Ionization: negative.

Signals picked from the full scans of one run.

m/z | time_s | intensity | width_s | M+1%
423.327 | 1006 | 3.9e1 | 6 | -
1177.867 | 1006 | 1.6e1 | 5 | -
123.906 | 1006 | 1.1e1 | 3 | -
574.431 | 1007 | 5.7e1 | 3 | -
1047.769 | 1007 | 3.0e1 | 5 | -
1195.877 | 1007 | 2.8e1 | 6 | -
977.767 | 1007 | 2.2e1 | 4 | -
1302.917 | 1007 | 2.1e1 | 5 | -
158.915 | 1007 | 1.2e1 | 5 | -
853.649 | 1007 | 9.1e0 | 3 | -
1002.247 | 1007 | 9.1e0 | 4 | -
1089.811 | 1007 | 4.1e1 | 3 | -
1210.881 | 1007 | 3.4e1 | 8 | -
713.495 | 1007 | 3.2e1 | 11 | -
963.758 | 1007 | 2.2e1 | 3 | -
656.512 | 1007 | 1.4e1 | 4 | -
1141.853 | 1008 | 2.0e1 | 6 | -
833.637 | 1008 | 1.4e1 | 2 | -
1117.845 | 1008 | 2.5e1 | 6 | -
1145.831 | 1008 | 2.5e1 | 4 | -
1143.835 | 1008 | 2.0e1 | 4 | -
1127.840 | 1008 | 1.8e1 | 9 | -
1019.811 | 1008 | 1.4e1 | 2 | -
293.178 | 1009 | 3.6e1 | 4 | -
1103.851 | 1009 | 2.9e1 | 3 | -
325.185 | 1009 | 2.0e1 | 4 | -
1269.921 | 1009 | 1.5e1 | 10 | -
923.649 | 1009 | 2.7e1 | 6 | -
1177.838 | 1009 | 2.3e1 | 3 | -
968.775 | 1009 | 2.2e1 | 3 | -
1164.842 | 1009 | 1.4e1 | 5 | -
200.857 | 1010 | 5.4e1 | 3 | -
1048.781 | 1010 | 2.6e1 | 5 | -
1062.805 | 1010 | 2.2e1 | 5 | -
1099.804 | 1010 | 2.2e1 | 5 | -
1271.919 | 1010 | 1.3e1 | 5 | -
481.320 | 1010 | 2.5e1 | 6 | -
1075.781 | 1010 | 2.3e1 | 5 | -
1440.017 | 1010 | 1.6e1 | 4 | -
1165.874 | 1010 | 1.5e1 | 4 | -
